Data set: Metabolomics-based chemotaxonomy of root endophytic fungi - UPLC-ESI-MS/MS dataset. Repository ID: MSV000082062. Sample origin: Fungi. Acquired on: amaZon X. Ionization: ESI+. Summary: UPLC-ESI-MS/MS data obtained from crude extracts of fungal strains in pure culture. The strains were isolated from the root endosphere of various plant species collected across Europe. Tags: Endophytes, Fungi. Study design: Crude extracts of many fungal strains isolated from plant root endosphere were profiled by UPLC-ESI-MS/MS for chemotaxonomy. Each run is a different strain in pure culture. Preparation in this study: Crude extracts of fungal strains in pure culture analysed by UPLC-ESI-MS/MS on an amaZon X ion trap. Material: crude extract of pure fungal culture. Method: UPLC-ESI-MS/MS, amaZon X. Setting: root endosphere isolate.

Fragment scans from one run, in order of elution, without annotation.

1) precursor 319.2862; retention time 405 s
#M/Z,Relative
180.9971,10000
165.0454,4954
251.0431,3552
287.0222,1447
182.0157,1078
166.0617,520
252.0320,500

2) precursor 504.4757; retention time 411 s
#M/Z,Relative
365.1199,10000
383.1246,5830
347.1546,4563
201.9971,3691
199.0780,3687
367.0922,3672
148.0365,3572
173.0270,2720
489.1839,2534
366.1149,2455
329.1737,2194
267.0989,2119
305.1292,2106
321.2133,1730
384.1024,1720
486.1536,1525
319.1004,1354
335.1562,1350
337.1616,1283
320.0974,1262
225.1470,1202
187.0547,1198
213.0600,1130
203.0302,1094
294.0872,1094
273.0732,1089
324.1234,1074
183.0882,1058
450.2089,1056
263.0577,1043
275.0612,1028
171.0270,1027
161.0487,1024
277.0934,1017
211.0414,1007
308.0945,1000

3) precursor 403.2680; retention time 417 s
#M/Z,Relative
208.9638,10000
195.0230,4875
208.0189,1210
209.9699,1196
196.0345,555
361.0257,548
384.9545,417
343.0065,408

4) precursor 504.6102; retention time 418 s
#M/Z,Relative
365.1245,10000
207.0390,6162
489.1814,4880
383.1472,4551
202.0339,4460
347.1212,3079
173.1667,2778
486.1889,2732
199.0876,2708
487.1263,2585
367.0441,2527
147.9883,2278
366.0507,1829
384.1153,1775
323.0972,1639
195.0336,1500
267.1248,1499
484.9798,1444
213.0927,1428
329.1631,1323
202.9438,1292
207.9987,1252
239.0783,1230
456.9380,1185
187.0569,1164
251.0808,1158
318.1288,1112
401.3059,1092
254.0916,1072
277.0480,1071
470.1406,1039
296.9650,1039
305.1898,1003
276.0177,994
263.0655,979
209.0377,937

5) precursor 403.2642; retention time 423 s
#M/Z,Relative
209.0062,10000
195.0132,4548
208.0463,1393
210.0222,854
361.0109,557
196.0725,479
255.0480,458
385.0581,390
343.0323,357

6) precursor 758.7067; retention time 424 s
#M/Z,Relative
506.1918,10000
367.2032,6753
400.1092,6304
385.1573,5850
504.2008,4446
739.0948,4397
740.1732,3745
712.3135,3525
387.0562,3342
741.0800,3110
507.1473,3093
488.2169,2365
505.1602,2172
321.1329,2052
401.1099,1780
738.0490,1737
728.3560,1660
713.3768,1639
535.0452,1613
548.1404,1478
383.1167,1462
713.1420,1276
726.9918,1027
486.1642,907
729.3317,895
368.0580,894
279.1713,890
386.0438,846
225.0414,799
411.1071,795
545.0861,773
563.0556,743
546.9802,737
368.2731,720
550.0253,718
388.0666,685

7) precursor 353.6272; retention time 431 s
#M/Z,Relative
214.9848,10000
285.0380,8848
165.0389,6416
216.9474,2422
320.9866,2382
286.9886,1959
285.9656,1144
215.9687,1022
322.9999,508
166.0541,490
293.0447,458
311.0009,419

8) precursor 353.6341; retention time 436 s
#M/Z,Relative
214.9704,10000
285.0008,7192
165.0472,6670
286.9373,2124
216.9530,1770
320.9796,1749
285.9761,1227
166.0051,751
215.9561,727
322.9761,390

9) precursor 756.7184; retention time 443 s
#M/Z,Relative
504.1895,10000
383.1675,4062
505.1711,2198
400.1212,1985
365.1408,1858
486.1802,1465
384.1420,1152
347.1943,1132
555.4119,928
401.1066,756
555.9368,653
556.4396,632
534.9825,540
267.1390,514
294.1545,450
279.1462,432
249.0304,423
353.0043,419
450.1954,398
468.1141,382
366.1458,352
502.1410,330
387.1286,322
321.0211,317
556.9657,307
577.4593,307
277.1280,302

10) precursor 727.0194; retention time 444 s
#M/Z,Relative
375.0041,10000
373.0232,2021
376.0064,1205
377.0359,504
373.9634,310

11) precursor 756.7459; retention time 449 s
#M/Z,Relative
504.1736,10000
383.0713,4146
505.2295,3115
400.1200,2605
385.0943,1875
365.1536,1851
739.1245,1512
737.1771,1238
454.0780,1146
387.0895,1079
367.0779,948
486.1653,831
347.0157,803
728.2293,719
384.1110,709
563.0095,649
738.1534,648
736.8784,616
715.9403,613
737.9655,583
403.0410,509
401.0959,495
285.1053,494
714.0297,488
502.1175,475
490.1713,475
535.0178,464
736.0246,438
441.0846,406
251.0090,394
677.0075,387
267.0815,381
711.0652,379
547.0627,363
321.1111,363
365.7026,360

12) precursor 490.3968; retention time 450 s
#M/Z,Relative
201.9999,10000
369.1456,9668
474.2125,5928
370.1718,3044
456.2048,2354
429.2257,1904
147.9834,1884
471.1194,1550
390.1390,1392
162.0368,1353
273.1205,1145
160.0618,1060
339.1746,926
353.0964,895
442.2571,882
203.0265,858
243.1334,800
203.9490,787
205.0742,745
171.1087,723
321.1266,690
272.0660,675
444.1889,671
470.2920,643
473.0671,632
163.0629,591
351.1420,580
258.0334,547
177.0920,531
430.2332,523
310.1149,517
468.0736,515
453.2087,509
298.1614,508
199.1600,504
424.9236,501

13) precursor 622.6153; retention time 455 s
#M/Z,Relative
604.2797,10000
605.2917,3093
586.3168,2476
407.2122,2278
594.3123,2131
576.2801,1897
550.3082,1733
302.1426,1479
523.3051,1379
577.3560,1190
505.2178,1166
389.1491,986
324.1095,831
587.3731,765
578.3041,743
476.2600,732
558.3058,721
237.0597,666
606.3427,570
487.1942,556
559.3100,526
225.0465,497
524.2990,443
477.3013,439
595.3556,435
551.3069,431
425.1899,425
306.1229,422
495.2775,385
408.1415,355
209.1158,347
422.2361,347
390.1301,336
260.1586,336
506.2432,316

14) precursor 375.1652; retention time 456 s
#M/Z,Relative
165.0600,10000
357.0458,5093
236.8891,4207
307.0539,3230
166.0323,3218
294.9907,2720
314.9158,2573
358.9571,2285
355.0311,2190
352.2098,1956
353.0421,1940
340.9820,1747
307.8828,1742
295.8427,1700
372.7741,1665
342.1140,1506
234.8280,1498
331.6781,1445
358.1688,1433
366.1155,1373
155.0633,1342
356.0885,1323
215.0334,1172
345.9941,1122
295.2045,1078
304.9905,965
248.0220,903
278.9905,837
252.2408,795
201.1469,714
304.7408,657
235.8948,609
361.1781,592
340.2920,574
327.2132,571
174.9283,563

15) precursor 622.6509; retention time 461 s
#M/Z,Relative
604.3182,10000
605.2756,3853
594.3411,2688
505.2702,2654
550.3921,2120
576.3037,1949
407.2084,1927
586.3154,1584
389.1733,1353
577.2537,1344
324.1615,1267
523.2369,1234
225.1014,1176
587.3232,1104
578.2719,1053
425.1331,933
533.2543,753
237.1191,739
551.3479,734
595.3297,734
306.0853,721
549.2690,698
560.2897,688
487.2570,685
588.9961,677
506.2881,651
558.3385,615
559.3179,532
606.2615,520
260.1436,516
320.1551,512
372.1214,501
302.1006,493
579.2466,473
408.2406,447
603.0084,438

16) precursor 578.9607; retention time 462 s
#M/Z,Relative
561.0430,10000
547.0599,4988
385.0428,3833
387.0493,3364
519.0411,2915
529.0467,2896
562.0817,2803
343.0230,2729
345.0985,2191
369.0559,1940
548.0309,1454
351.0243,1267
367.0368,1219
529.9989,948
520.0563,945
329.0618,909
505.0922,885
501.0628,861
388.1449,818
357.0562,757
487.0855,757
341.0147,696
339.0477,663
459.0794,596
344.0803,558
533.0524,556
559.1622,547
563.0415,511
370.0531,489
325.0865,477
489.2296,447
534.1876,447
560.1366,444
352.0440,442
502.0337,438
323.0954,430

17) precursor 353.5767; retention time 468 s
#M/Z,Relative
214.9549,10000
285.0025,8076
165.0347,6562
216.9536,2295
320.9682,2024
287.0071,1866
286.0143,1143
215.9907,797
322.9783,765
273.0421,501
293.0365,501
166.0354,457
311.0375,415
321.9602,338

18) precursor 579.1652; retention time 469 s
#M/Z,Relative
561.1140,10000
562.1346,5269
547.0745,4597
519.0471,3574
385.0193,3230
387.0536,2981
342.9939,2352
501.0273,2113
529.0887,1937
369.0712,1708
563.0358,1696
412.1735,1400
366.9832,1399
386.0465,1320
548.0909,1132
505.0752,1093
533.1188,1050
449.1383,889
339.0999,858
371.0390,850
534.2623,779
356.9878,724
345.0032,692
531.0695,674
536.1257,672
544.0746,645
352.0058,635
195.0289,618
520.1269,610
537.1617,602
165.0252,563
545.9992,562
487.0674,555
559.9529,555
313.0627,545
459.0708,501

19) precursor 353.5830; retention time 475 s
#M/Z,Relative
214.9544,10000
165.0226,4294
285.0390,4075
216.9654,1483
286.9786,1460
321.0241,1403
215.9689,1073
286.0098,648
323.0505,324
166.0594,318

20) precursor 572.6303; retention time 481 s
#M/Z,Relative
554.2768,10000
536.2588,4924
555.3187,2499
537.2653,1750
519.3627,561
518.2040,410
538.4381,383
518.9400,327

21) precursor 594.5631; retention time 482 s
#M/Z,Relative
576.2383,10000
577.2400,8281
564.2393,5977
566.2310,3950
550.1985,2686
578.2495,1765
536.3472,1755
447.1307,1639
565.2755,1587
522.3702,1566
558.3298,1455
567.2128,1282
551.2911,1038
532.2568,1031
401.0010,776
533.1759,707
518.2526,671
548.3331,662
466.2430,635
520.0904,551
535.0756,470
492.3349,462
523.3962,433
550.3779,422
534.2384,415
399.1615,408
516.2459,382
546.3691,371
465.2806,363
429.4088,362
474.5231,355
520.3840,353
238.8974,345
458.2318,341
549.2883,341
575.1254,324

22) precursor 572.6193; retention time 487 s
#M/Z,Relative
555.9897,10000
554.3291,5308
556.9916,3867
511.0230,3079
536.2943,2649
539.0258,2208
555.3533,1561
541.0032,1270
512.0491,1186
537.3282,1108
540.0023,850
557.9684,678
519.3300,403
544.3426,399
513.0488,396
541.9959,341

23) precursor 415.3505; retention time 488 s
#M/Z,Relative
397.0377,10000
239.0638,4819
285.0565,2415
398.0619,1362
240.0762,1113
286.1209,447
396.3337,415

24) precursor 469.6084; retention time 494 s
#M/Z,Relative
299.2332,10000
270.0986,3557
171.0478,2280
300.2210,1997
451.3405,708
301.2585,614
271.0936,323

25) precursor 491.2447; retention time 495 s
#M/Z,Relative
474.2659,10000
473.3153,6494
432.2563,3262
264.0809,2249
475.2484,2128
202.0124,1958
433.2195,1189
456.2603,1183
193.0163,1077
455.2510,607
148.0105,578
476.2401,568
457.1523,543
321.2177,340

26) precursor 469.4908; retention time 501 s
#M/Z,Relative
299.2017,10000
270.0569,3169
171.0279,2197
300.2285,1692
271.0167,359

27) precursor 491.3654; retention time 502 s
#M/Z,Relative
474.2736,10000
473.2883,7627
432.2726,2211
264.0946,2102
475.2658,1912
193.0488,1490
456.2902,1226
433.2827,762
202.0027,441
457.2196,392
265.1685,367
476.2902,349
247.1299,347
431.3343,336

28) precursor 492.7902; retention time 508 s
#M/Z,Relative
476.2886,10000
474.2922,9546
473.2959,6582
475.3009,6123
264.1038,5142
434.3117,4648
477.2685,3037
193.0107,2786
432.2532,1903
435.2005,1089
433.3517,840
292.1042,616
247.0857,573
194.0266,546
321.2233,533
456.2534,502
416.2336,440
458.3288,403
457.2809,388
455.3757,301

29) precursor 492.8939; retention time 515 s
#M/Z,Relative
474.2856,10000
473.2828,7222
476.2347,3252
475.2760,2561
264.0775,2148
432.2576,1649
193.0217,1384
477.3115,1078
434.2447,715
433.2348,601
456.2186,540
431.2306,370
265.0735,300

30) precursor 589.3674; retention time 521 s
#M/Z,Relative
571.0380,10000
572.0243,3503
529.0653,1923
511.0303,1538
561.0306,1377
530.0219,1185
557.0215,1161
287.0370,809
512.0386,795
288.0398,792
259.0182,752
562.0662,648
572.9949,646
468.9855,601
312.9767,496
501.0176,492
470.0334,455
513.0543,446
274.9919,432
496.9718,418
247.0246,372
539.0453,361
531.0917,346
441.0646,323

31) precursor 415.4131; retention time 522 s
#M/Z,Relative
119.0646,10000
295.0928,3247
120.0872,1515
133.0891,1028
397.1598,935
246.9646,557
144.9427,412
276.9857,388
251.1469,321
278.0474,318

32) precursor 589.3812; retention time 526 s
#M/Z,Relative
571.0126,10000
571.9845,3059
510.9980,1855
529.9751,1354
529.0163,1343
561.0414,1050
469.0072,809
287.9678,707
512.0311,659
557.0235,644
287.0146,607
573.0775,556
259.0285,545
312.9829,545
275.0068,468
538.9830,437
562.0826,416
500.9757,345
530.9724,326
512.9830,307

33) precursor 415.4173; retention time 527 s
#M/Z,Relative
119.1085,10000
295.0671,2068
397.1138,1216
133.0242,1189
277.0590,1157
246.9995,1011
279.0848,882
259.0279,861
359.0981,742
120.0786,626
398.1841,409
127.0274,408
116.9771,337

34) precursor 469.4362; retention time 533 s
#M/Z,Relative
299.2368,10000
270.0836,3511
171.0461,2098
300.2505,1681
200.2034,389

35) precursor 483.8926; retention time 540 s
#M/Z,Relative
313.2499,10000
284.0919,3291
171.0652,2128
314.2339,1989
315.3006,484
285.1404,431
465.3170,327

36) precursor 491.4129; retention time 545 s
#M/Z,Relative
228.0290,10000
228.9935,1417
154.0564,1350
182.0682,844
181.0107,676
264.0367,387

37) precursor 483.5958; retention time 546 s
#M/Z,Relative
313.2495,10000
284.0749,2800
171.0547,2036
314.2426,1387
285.0295,562
466.3106,322

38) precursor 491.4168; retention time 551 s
#M/Z,Relative
228.0076,10000
154.0572,1582
229.0266,1305
182.0468,948
181.0755,758

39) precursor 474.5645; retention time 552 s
#M/Z,Relative
201.9885,10000
353.1777,6440
255.1991,1399
456.2301,1382
354.1682,1080
273.1931,967
202.9901,785
159.0141,692
268.0615,653
148.0242,602
160.0142,591
463.2718,567
360.1182,550
336.1539,488
171.1635,441
185.0752,421
145.0849,420
173.0462,400
338.0356,367
201.0478,363
256.1688,362
445.2106,353
199.0556,348
204.0211,341
187.0880,334
215.0939,334

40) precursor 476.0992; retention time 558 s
#M/Z,Relative
202.0201,10000
257.1996,1763
275.1637,1339
203.0195,994
458.2069,679
270.0311,590
147.9880,508
258.1602,493
